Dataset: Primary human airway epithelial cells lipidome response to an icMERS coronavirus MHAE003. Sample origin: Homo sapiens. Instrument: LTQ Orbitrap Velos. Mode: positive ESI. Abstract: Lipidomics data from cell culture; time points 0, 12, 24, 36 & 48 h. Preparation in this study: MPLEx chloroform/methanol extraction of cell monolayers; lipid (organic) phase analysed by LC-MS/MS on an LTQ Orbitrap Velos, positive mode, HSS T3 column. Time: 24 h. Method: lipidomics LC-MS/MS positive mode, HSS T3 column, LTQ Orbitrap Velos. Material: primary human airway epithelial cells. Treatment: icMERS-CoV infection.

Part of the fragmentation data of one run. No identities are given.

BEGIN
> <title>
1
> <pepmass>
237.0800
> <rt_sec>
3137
116.968 ... 53
134.979 ... 7
152.989 ... 2
195.036 ... 100
237.083 ... 13
END

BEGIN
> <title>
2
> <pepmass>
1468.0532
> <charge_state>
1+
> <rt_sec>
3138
706.767 ... 92
707.854 ... 66
708.781 ... 31
709.828 ... 17
720.782 ... 11
721.831 ... 10
758.908 ... 8
760.852 ... 55
761.849 ... 100
762.947 ... 90
775.865 ... 10
776.961 ... 8
889.796 ... 9
890.890 ... 8
945.024 ... 19
1117.598 ... 8
1408.333 ... 9
1409.465 ... 10
END

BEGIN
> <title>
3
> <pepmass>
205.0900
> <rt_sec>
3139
59.972 ... 77
81.101 ... 28
83.103 ... 33
92.064 ... 53
142.981 ... 64
150.063 ... 100
159.938 ... 34
170.077 ... 32
197.150 ... 28
END

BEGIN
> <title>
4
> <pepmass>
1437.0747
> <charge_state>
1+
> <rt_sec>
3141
706.748 ... 91
707.752 ... 41
708.731 ... 11
709.724 ... 2
720.757 ... 13
721.824 ... 8
730.730 ... 7
731.805 ... 17
732.769 ... 100
733.778 ... 38
746.800 ... 15
747.821 ... 5
889.830 ... 6
890.847 ... 3
915.901 ... 6
916.846 ... 3
1379.389 ... 6
1380.362 ... 3
END

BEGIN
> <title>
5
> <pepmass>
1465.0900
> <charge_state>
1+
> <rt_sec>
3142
706.777 ... 51
707.756 ... 82
708.750 ... 48
709.748 ... 8
720.778 ... 8
721.759 ... 15
722.788 ... 9
732.775 ... 12
733.861 ... 6
756.793 ... 51
757.773 ... 100
758.775 ... 74
759.750 ... 12
770.810 ... 6
771.809 ... 15
772.822 ... 10
940.847 ... 6
1405.364 ... 9
END

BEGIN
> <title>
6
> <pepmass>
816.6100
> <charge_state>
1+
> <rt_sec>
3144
184.133 ... 49
184.900 ... 3
476.512 ... 1
477.504 ... 1
478.482 ... 1
561.810 ... 5
603.875 ... 1
629.770 ... 13
630.797 ... 16
631.808 ... 100
632.654 ... 3
675.864 ... 2
718.766 ... 1
731.779 ... 9
758.822 ... 2
798.892 ... 9
END

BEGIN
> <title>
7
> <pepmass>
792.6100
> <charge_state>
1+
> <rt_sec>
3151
184.126 ... 21
522.542 ... 20
604.988 ... 11
605.859 ... 40
606.775 ... 38
607.872 ... 100
609.623 ... 14
634.790 ... 8
647.595 ... 20
650.632 ... 8
651.753 ... 17
707.898 ... 11
732.838 ... 9
733.794 ... 41
734.838 ... 15
760.900 ... 10
774.832 ... 76
775.714 ... 13
END

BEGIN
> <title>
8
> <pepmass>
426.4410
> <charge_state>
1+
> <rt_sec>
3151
95.086 ... 2
106.953 ... 2
109.101 ... 4
115.147 ... 2
149.196 ... 2
213.810 ... 2
249.027 ... 2
296.331 ... 3
300.326 ... 11
310.311 ... 4
327.384 ... 3
328.374 ... 3
332.199 ... 3
366.372 ... 11
370.405 ... 6
396.419 ... 16
398.433 ... 4
408.420 ... 100
END

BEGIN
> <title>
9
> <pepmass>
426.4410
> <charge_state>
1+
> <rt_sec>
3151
128.163 ... 13
137.896 ... 11
157.175 ... 11
226.736 ... 19
256.256 ... 13
323.368 ... 17
348.138 ... 16
352.701 ... 18
353.738 ... 12
378.808 ... 12
381.746 ... 18
383.771 ... 21
384.672 ... 59
390.737 ... 20
392.655 ... 12
394.652 ... 29
398.676 ... 100
407.047 ... 17
END

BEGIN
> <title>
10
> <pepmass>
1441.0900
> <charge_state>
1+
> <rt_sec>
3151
706.797 ... 56
707.796 ... 100
708.792 ... 60
709.780 ... 11
720.764 ... 6
721.807 ... 16
722.796 ... 9
732.792 ... 58
733.811 ... 100
734.785 ... 72
735.761 ... 15
746.797 ... 8
747.802 ... 15
748.878 ... 10
890.866 ... 6
916.974 ... 6
917.919 ... 6
1381.367 ... 11
END

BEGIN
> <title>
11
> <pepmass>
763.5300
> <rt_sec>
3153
143.868 ... 3
184.073 ... 100
185.077 ... 12
274.048 ... 4
318.319 ... 3
347.995 ... 3
390.368 ... 3
489.703 ... 3
544.148 ... 3
566.262 ... 3
578.521 ... 27
585.170 ... 4
638.897 ... 3
728.809 ... 4
737.625 ... 3
737.660 ... 3
END

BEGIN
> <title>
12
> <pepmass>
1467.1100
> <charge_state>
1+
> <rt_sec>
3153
732.829 ... 60
733.777 ... 100
734.749 ... 70
735.735 ... 10
746.791 ... 8
747.782 ... 16
748.804 ... 11
749.864 ... 2
818.869 ... 1
820.010 ... 1
915.871 ... 3
916.884 ... 6
917.873 ... 5
1407.330 ... 6
1408.367 ... 2
END

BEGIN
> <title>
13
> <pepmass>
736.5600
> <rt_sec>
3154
104.107 ... 1
125.000 ... 3
127.004 ... 1
184.073 ... 100
185.077 ... 43
186.078 ... 47
187.081 ... 10
188.082 ... 2
END

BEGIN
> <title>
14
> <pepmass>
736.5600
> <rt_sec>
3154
184.131 ... 100
185.104 ... 47
186.135 ... 49
187.167 ... 12
475.547 ... 1
479.575 ... 1
579.585 ... 1
595.784 ... 14
623.221 ... 1
676.776 ... 1
677.654 ... 1
680.890 ... 2
693.723 ... 10
717.902 ... 1
718.697 ... 3
END

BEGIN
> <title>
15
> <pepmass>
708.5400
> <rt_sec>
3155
184.073 ... 100
185.077 ... 25
186.078 ... 11
708.544 ... 3
END

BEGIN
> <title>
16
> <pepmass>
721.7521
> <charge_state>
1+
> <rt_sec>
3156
91.054 ... 2
93.003 ... 2
106.918 ... 2
117.978 ... 2
184.073 ... 100
185.077 ... 14
186.077 ... 11
189.092 ... 2
198.089 ... 7
204.035 ... 2
207.756 ... 2
245.155 ... 3
318.287 ... 2
340.048 ... 2
368.389 ... 6
429.327 ... 3
600.730 ... 2
611.676 ... 2
END

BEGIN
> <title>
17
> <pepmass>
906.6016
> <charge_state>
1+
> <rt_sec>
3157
310.979 ... 29
415.188 ... 13
429.332 ... 23
568.785 ... 13
586.777 ... 13
609.784 ... 14
629.922 ... 31
648.965 ... 12
709.864 ... 14
723.425 ... 13
755.039 ... 19
839.769 ... 22
844.975 ... 20
848.754 ... 18
874.873 ... 23
888.094 ... 28
888.934 ... 100
889.729 ... 18
END

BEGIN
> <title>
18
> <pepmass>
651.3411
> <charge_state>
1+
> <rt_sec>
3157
195.173 ... 1
294.158 ... 1
322.129 ... 43
371.233 ... 2
538.699 ... 1
539.535 ... 2
591.748 ... 3
592.681 ... 1
593.615 ... 5
594.562 ... 12
595.603 ... 21
605.635 ... 2
615.920 ... 2
631.309 ... 1
632.705 ... 10
633.818 ... 40
634.525 ... 100
END

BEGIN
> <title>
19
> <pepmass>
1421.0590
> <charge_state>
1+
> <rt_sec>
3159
688.696 ... 30
689.770 ... 43
690.791 ... 82
702.864 ... 6
703.894 ... 6
704.864 ... 16
706.832 ... 16
716.038 ... 4
716.890 ... 17
720.871 ... 4
730.892 ... 6
732.775 ... 100
733.834 ... 52
734.859 ... 17
746.852 ... 12
916.055 ... 13
917.069 ... 4
1363.560 ... 6
END

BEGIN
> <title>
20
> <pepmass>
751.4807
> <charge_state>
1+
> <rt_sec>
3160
184.168 ... 13
476.579 ... 5
477.553 ... 3
478.544 ... 6
504.703 ... 4
610.763 ... 5
623.786 ... 10
624.803 ... 3
637.538 ... 5
647.673 ... 91
691.790 ... 4
692.889 ... 9
695.801 ... 3
704.730 ... 3
705.734 ... 100
732.867 ... 9
733.868 ... 11
735.268 ... 2
END

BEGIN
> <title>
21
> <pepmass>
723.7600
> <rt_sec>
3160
184.176 ... 100
185.106 ... 21
340.318 ... 8
362.390 ... 26
363.444 ... 22
364.433 ... 6
485.566 ... 5
595.465 ... 5
622.706 ... 8
623.548 ... 5
649.844 ... 7
663.775 ... 9
665.949 ... 15
667.762 ... 24
678.010 ... 12
678.814 ... 43
705.858 ... 54
706.725 ... 20
END

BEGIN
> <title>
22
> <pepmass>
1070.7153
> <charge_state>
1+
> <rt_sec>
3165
566.807 ... 12
584.791 ... 100
585.804 ... 2
746.873 ... 26
756.964 ... 1
757.888 ... 2
879.736 ... 1
907.841 ... 4
908.893 ... 38
1053.079 ... 7
END

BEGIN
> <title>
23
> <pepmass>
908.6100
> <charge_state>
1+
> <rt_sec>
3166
210.012 ... 9
281.321 ... 9
306.350 ... 11
364.412 ... 10
429.310 ... 9
482.546 ... 9
584.812 ... 100
603.826 ... 37
605.843 ... 8
722.745 ... 78
723.772 ... 12
738.803 ... 8
746.911 ... 26
866.994 ... 8
872.986 ... 12
873.997 ... 9
890.890 ... 44
891.821 ... 11
END

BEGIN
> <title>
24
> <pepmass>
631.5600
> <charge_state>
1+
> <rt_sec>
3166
145.030 ... 12
147.175 ... 10
173.208 ... 11
178.194 ... 15
183.216 ... 9
189.239 ... 17
345.412 ... 55
346.405 ... 100
347.411 ... 58
519.598 ... 15
556.804 ... 9
557.761 ... 23
571.645 ... 10
573.782 ... 12
574.724 ... 9
575.676 ... 28
595.769 ... 9
613.740 ... 99
END

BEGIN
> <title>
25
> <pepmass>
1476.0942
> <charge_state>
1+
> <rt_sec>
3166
706.848 ... 2
732.800 ... 93
733.887 ... 4
734.872 ... 2
741.876 ... 2
742.870 ... 4
743.858 ... 6
744.827 ... 100
745.661 ... 3
746.788 ... 16
758.779 ... 16
759.413 ... 2
818.055 ... 2
915.957 ... 6
927.918 ... 9
1110.389 ... 2
1416.620 ... 1
1417.480 ... 6
END

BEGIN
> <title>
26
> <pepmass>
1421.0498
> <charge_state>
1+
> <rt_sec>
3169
679.747 ... 8
688.823 ... 100
689.875 ... 27
702.845 ... 17
716.104 ... 8
732.112 ... 10
732.824 ... 90
733.843 ... 78
735.080 ... 9
747.052 ... 9
747.971 ... 15
871.660 ... 6
915.951 ... 11
916.954 ... 6
1351.237 ... 5
1362.291 ... 11
1363.434 ... 6
1403.592 ... 8
END

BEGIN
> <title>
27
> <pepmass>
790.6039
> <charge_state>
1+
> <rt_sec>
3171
184.081 ... 12
603.771 ... 8
604.800 ... 11
605.729 ... 62
607.172 ... 3
732.764 ... 100
772.699 ... 2
773.913 ... 1
END

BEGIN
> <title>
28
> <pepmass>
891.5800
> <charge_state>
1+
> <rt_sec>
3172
575.871 ... 5
584.569 ... 10
627.805 ... 6
629.837 ... 18
630.760 ... 21
631.718 ... 100
637.915 ... 8
649.930 ... 5
732.874 ... 12
733.885 ... 7
760.794 ... 14
775.185 ... 5
815.901 ... 5
832.143 ... 5
833.989 ... 8
859.904 ... 19
873.998 ... 46
875.159 ... 9
END

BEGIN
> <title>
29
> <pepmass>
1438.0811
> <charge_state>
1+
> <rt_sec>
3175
704.844 ... 2
705.861 ... 8
706.792 ... 84
707.728 ... 1
720.023 ... 1
720.822 ... 12
732.782 ... 100
733.792 ... 8
734.745 ... 2
746.823 ... 17
817.977 ... 2
889.932 ... 5
915.905 ... 17
916.891 ... 8
917.859 ... 1
1379.508 ... 6
END

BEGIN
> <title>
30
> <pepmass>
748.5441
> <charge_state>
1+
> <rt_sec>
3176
184.131 ... 100
184.933 ... 8
198.143 ... 7
388.472 ... 6
408.488 ... 3
520.532 ... 3
548.675 ... 3
563.753 ... 67
564.747 ... 11
565.761 ... 16
607.768 ... 18
661.723 ... 10
688.706 ... 45
689.739 ... 77
690.635 ... 4
729.943 ... 2
730.836 ... 46
731.923 ... 4
END

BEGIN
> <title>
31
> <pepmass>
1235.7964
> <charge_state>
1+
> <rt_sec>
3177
290.972 ... 21
374.862 ... 18
478.368 ... 24
503.763 ... 47
738.799 ... 40
752.902 ... 25
755.586 ... 18
782.774 ... 39
856.690 ... 35
907.358 ... 19
938.146 ... 32
961.279 ... 100
1123.209 ... 23
1160.251 ... 64
1178.206 ... 24
1204.051 ... 29
1205.386 ... 31
1217.620 ... 37
END

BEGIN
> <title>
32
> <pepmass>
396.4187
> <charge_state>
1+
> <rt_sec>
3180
71.097 ... 11
125.146 ... 14
130.013 ... 11
151.024 ... 26
153.144 ... 18
239.199 ... 23
269.782 ... 12
282.770 ... 22
311.386 ... 13
320.374 ... 14
321.855 ... 21
337.390 ... 14
340.658 ... 17
341.369 ... 20
353.695 ... 41
361.407 ... 25
369.108 ... 27
379.317 ... 100
END

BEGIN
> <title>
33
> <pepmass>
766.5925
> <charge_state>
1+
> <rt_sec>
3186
184.107 ... 100
184.903 ... 5
227.275 ... 23
228.276 ... 10
229.286 ... 1
255.300 ... 12
256.307 ... 7
283.338 ... 29
377.406 ... 3
581.761 ... 2
583.812 ... 3
624.999 ... 3
625.747 ... 15
706.743 ... 3
707.724 ... 11
747.879 ... 2
748.803 ... 25
749.739 ... 4
END

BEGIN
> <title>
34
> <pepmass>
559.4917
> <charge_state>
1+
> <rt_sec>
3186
447.521 ... 100
448.166 ... 9
487.729 ... 3
541.696 ... 3
544.680 ... 10
END

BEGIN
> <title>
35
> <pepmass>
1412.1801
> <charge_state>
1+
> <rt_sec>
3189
688.011 ... 1
705.853 ... 79
706.854 ... 100
707.830 ... 27
719.884 ... 3
720.891 ... 5
721.916 ... 1
888.932 ... 38
889.940 ... 59
890.887 ... 23
END

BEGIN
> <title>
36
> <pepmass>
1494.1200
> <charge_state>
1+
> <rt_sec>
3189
732.786 ... 38
733.797 ... 79
734.787 ... 81
735.782 ... 41
736.770 ... 7
747.828 ... 13
748.864 ... 12
758.805 ... 36
759.820 ... 89
760.791 ... 100
761.776 ... 50
762.779 ... 6
772.811 ... 6
773.858 ... 14
774.817 ... 15
775.835 ... 7
943.904 ... 7
1434.452 ... 11
END

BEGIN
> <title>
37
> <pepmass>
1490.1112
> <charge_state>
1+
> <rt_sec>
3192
732.799 ... 88
733.830 ... 2
746.803 ... 13
758.062 ... 2
758.822 ... 100
759.736 ... 2
772.802 ... 14
843.942 ... 2
856.923 ... 2
915.978 ... 5
941.877 ... 6
1431.415 ... 6
END

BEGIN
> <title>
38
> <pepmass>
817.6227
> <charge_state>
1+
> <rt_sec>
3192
184.192 ... 40
185.143 ... 13
478.552 ... 8
631.828 ... 13
632.841 ... 10
633.878 ... 84
635.718 ... 13
720.874 ... 11
732.992 ... 23
733.876 ... 100
747.757 ... 11
758.885 ... 23
759.886 ... 36
760.898 ... 61
763.114 ... 9
783.505 ... 8
800.973 ... 37
801.926 ... 9
END

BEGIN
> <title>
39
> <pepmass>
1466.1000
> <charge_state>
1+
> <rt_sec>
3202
705.812 ... 3
706.802 ... 8
707.785 ... 6
732.805 ... 90
733.785 ... 100
734.774 ... 22
746.796 ... 12
747.823 ... 16
748.841 ... 4
758.868 ... 7
759.851 ... 10
760.811 ... 6
915.914 ... 6
916.871 ... 6
941.931 ... 3
942.929 ... 8
943.912 ... 6
1406.469 ... 5
END

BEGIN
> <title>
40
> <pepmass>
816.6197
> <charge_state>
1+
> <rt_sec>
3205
184.113 ... 40
184.788 ... 3
315.188 ... 1
441.817 ... 2
494.371 ... 1
525.417 ... 2
528.549 ... 2
629.954 ... 11
630.911 ... 15
631.800 ... 100
632.454 ... 3
703.731 ... 1
718.688 ... 1
756.943 ... 4
757.854 ... 3
758.823 ... 41
774.522 ... 1
798.982 ... 2
END

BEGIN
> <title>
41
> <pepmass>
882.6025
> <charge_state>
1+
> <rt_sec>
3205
308.222 ... 67
364.437 ... 28
555.859 ... 8
559.779 ... 8
587.750 ... 6
589.733 ... 15
613.850 ... 10
678.876 ... 7
696.697 ... 100
697.950 ... 17
714.728 ... 7
732.972 ... 11
770.999 ... 11
807.108 ... 7
822.832 ... 14
824.104 ... 9
852.457 ... 9
864.905 ... 21
END

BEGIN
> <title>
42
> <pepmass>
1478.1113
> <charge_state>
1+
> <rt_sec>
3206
717.878 ... 3
718.868 ... 3
719.748 ... 3
720.766 ... 83
721.637 ... 2
732.767 ... 4
733.763 ... 4
734.786 ... 15
744.803 ... 2
745.795 ... 3
746.869 ... 7
758.789 ... 100
759.848 ... 5
760.806 ... 2
772.750 ... 18
903.825 ... 6
941.947 ... 6
1419.497 ... 6
END

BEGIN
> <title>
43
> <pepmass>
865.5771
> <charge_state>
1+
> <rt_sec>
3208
581.944 ... 1
583.614 ... 2
605.823 ... 5
642.927 ... 1
680.861 ... 4
720.893 ... 2
732.826 ... 12
733.797 ... 33
734.803 ... 100
735.802 ... 3
806.775 ... 1
833.909 ... 3
847.841 ... 4
857.317 ... 1
END

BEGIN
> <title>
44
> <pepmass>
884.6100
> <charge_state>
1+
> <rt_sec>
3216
310.356 ... 22
352.403 ... 46
504.659 ... 21
528.544 ... 17
560.837 ... 25
587.806 ... 22
602.651 ... 26
630.023 ... 39
656.829 ... 27
689.807 ... 17
690.835 ... 50
720.006 ... 23
824.955 ... 51
826.152 ... 48
826.974 ... 43
842.951 ... 17
866.332 ... 45
867.039 ... 100
END

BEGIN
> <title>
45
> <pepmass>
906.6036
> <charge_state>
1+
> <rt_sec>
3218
343.361 ... 30
355.244 ... 27
438.088 ... 14
492.941 ... 58
564.916 ... 17
580.959 ... 16
629.790 ... 100
635.623 ... 16
645.827 ... 24
708.166 ... 19
789.142 ... 28
833.830 ... 16
846.878 ... 44
849.831 ... 59
853.055 ... 32
862.932 ... 51
889.349 ... 26
890.152 ... 29
END

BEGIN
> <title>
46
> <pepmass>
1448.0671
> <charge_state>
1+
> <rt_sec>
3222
690.042 ... 8
690.842 ... 27
714.944 ... 7
715.898 ... 11
716.845 ... 63
730.947 ... 5
732.870 ... 51
733.828 ... 3
746.870 ... 13
755.970 ... 3
758.831 ... 100
772.796 ... 3
789.812 ... 3
915.730 ... 8
1115.708 ... 3
1283.929 ... 3
1387.964 ... 4
1389.329 ... 13
END

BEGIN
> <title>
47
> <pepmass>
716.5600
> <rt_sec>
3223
184.191 ... 100
185.138 ... 4
475.524 ... 1
482.663 ... 1
573.784 ... 3
574.730 ... 17
575.710 ... 28
697.930 ... 2
698.903 ... 4
699.867 ... 1
END

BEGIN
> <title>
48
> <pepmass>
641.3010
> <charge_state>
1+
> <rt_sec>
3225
267.317 ... 50
268.136 ... 1
340.144 ... 20
585.599 ... 4
621.769 ... 2
622.959 ... 9
624.353 ... 100
625.016 ... 2
END

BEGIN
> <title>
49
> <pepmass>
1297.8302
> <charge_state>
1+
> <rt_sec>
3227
268.323 ... 2
539.786 ... 6
540.792 ... 5
665.146 ... 3
727.693 ... 2
732.751 ... 2
750.594 ... 2
758.748 ... 100
759.855 ... 46
760.895 ... 15
865.234 ... 2
912.967 ... 3
1017.199 ... 2
1092.739 ... 4
1095.978 ... 3
1205.624 ... 7
1206.881 ... 7
1249.066 ... 3
END

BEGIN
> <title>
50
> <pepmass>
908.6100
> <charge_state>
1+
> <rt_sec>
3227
300.894 ... 6
324.373 ... 7
341.145 ... 8
390.389 ... 13
429.259 ... 7
581.598 ... 12
584.826 ... 100
668.746 ... 11
714.777 ... 8
722.739 ... 82
723.847 ... 18
746.861 ... 16
795.818 ... 11
796.995 ... 8
872.947 ... 13
876.979 ... 10
891.161 ... 25
892.040 ... 9
END

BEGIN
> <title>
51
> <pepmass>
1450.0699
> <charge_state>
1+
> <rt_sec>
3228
690.751 ... 18
691.754 ... 30
692.888 ... 34
704.847 ... 15
716.689 ... 46
717.818 ... 100
718.900 ... 48
732.836 ... 97
733.837 ... 89
747.253 ... 13
747.953 ... 12
758.763 ... 50
759.884 ... 49
760.972 ... 24
773.971 ... 15
915.879 ... 57
916.909 ... 42
1390.469 ... 10
END

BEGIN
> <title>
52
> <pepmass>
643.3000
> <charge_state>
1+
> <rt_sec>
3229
340.236 ... 6
341.281 ... 4
342.214 ... 8
342.958 ... 1
543.628 ... 1
559.692 ... 1
569.783 ... 1
585.781 ... 1
586.567 ... 5
587.766 ... 1
624.181 ... 3
625.189 ... 11
626.359 ... 100
627.256 ... 2
END

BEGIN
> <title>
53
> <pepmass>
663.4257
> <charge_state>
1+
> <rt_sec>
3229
95.023 ... 3
184.072 ... 6
307.262 ... 21
308.266 ... 14
309.278 ... 5
403.246 ... 2
439.203 ... 12
440.923 ... 2
447.236 ... 2
465.706 ... 3
495.265 ... 100
522.523 ... 87
549.287 ... 3
550.320 ... 6
551.329 ... 92
568.606 ... 3
607.393 ... 39
616.842 ... 2
END

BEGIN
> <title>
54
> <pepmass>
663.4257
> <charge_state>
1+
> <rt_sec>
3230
307.343 ... 5
308.354 ... 3
309.385 ... 2
405.684 ... 1
522.690 ... 35
533.629 ... 2
534.676 ... 3
551.452 ... 15
603.803 ... 1
605.779 ... 3
606.574 ... 16
607.554 ... 100
608.462 ... 3
644.800 ... 4
645.764 ... 7
646.725 ... 1
END

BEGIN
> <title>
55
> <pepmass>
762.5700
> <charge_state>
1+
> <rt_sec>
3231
104.107 ... 1
125.000 ... 3
184.073 ... 100
185.077 ... 18
186.077 ... 19
187.081 ... 4
END

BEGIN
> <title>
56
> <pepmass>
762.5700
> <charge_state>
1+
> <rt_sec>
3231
184.104 ... 72
185.081 ... 19
186.107 ... 19
187.060 ... 3
506.949 ... 1
577.701 ... 100
578.609 ... 2
620.820 ... 1
621.765 ... 5
719.786 ... 2
744.892 ... 1
END

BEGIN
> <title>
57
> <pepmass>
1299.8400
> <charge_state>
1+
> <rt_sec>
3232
541.794 ... 3
618.815 ... 3
732.960 ... 17
757.955 ... 3
758.837 ... 100
759.925 ... 68
760.915 ... 46
761.831 ... 6
835.733 ... 5
1009.179 ... 7
1032.893 ... 3
1078.875 ... 3
1105.818 ... 2
1118.031 ... 3
1188.158 ... 3
1209.037 ... 4
1250.856 ... 3
1268.177 ... 2
END

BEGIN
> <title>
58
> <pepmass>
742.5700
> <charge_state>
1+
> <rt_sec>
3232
184.174 ... 70
559.659 ... 3
599.711 ... 8
600.759 ... 19
601.724 ... 100
602.576 ... 3
683.713 ... 24
684.710 ... 1
723.950 ... 1
724.855 ... 2
END

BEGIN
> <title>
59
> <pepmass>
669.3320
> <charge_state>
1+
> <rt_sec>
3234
482.760 ... 8
515.810 ... 8
541.782 ... 6
544.754 ... 22
545.846 ... 25
552.861 ... 17
554.917 ... 6
557.673 ... 7
571.739 ... 29
593.685 ... 9
611.734 ... 17
612.698 ... 19
613.716 ... 100
623.749 ... 8
624.867 ... 13
650.870 ... 67
651.876 ... 88
652.633 ... 58
END

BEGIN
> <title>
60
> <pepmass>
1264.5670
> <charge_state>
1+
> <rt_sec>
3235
534.373 ... 38
605.740 ... 45
634.369 ... 26
690.692 ... 76
758.783 ... 56
760.363 ... 59
773.067 ... 33
787.744 ... 37
898.918 ... 35
923.790 ... 57
971.599 ... 30
1039.929 ... 23
1093.427 ... 41
1120.298 ... 34
1143.987 ... 22
1152.262 ... 100
1178.441 ... 29
1229.333 ... 24
END
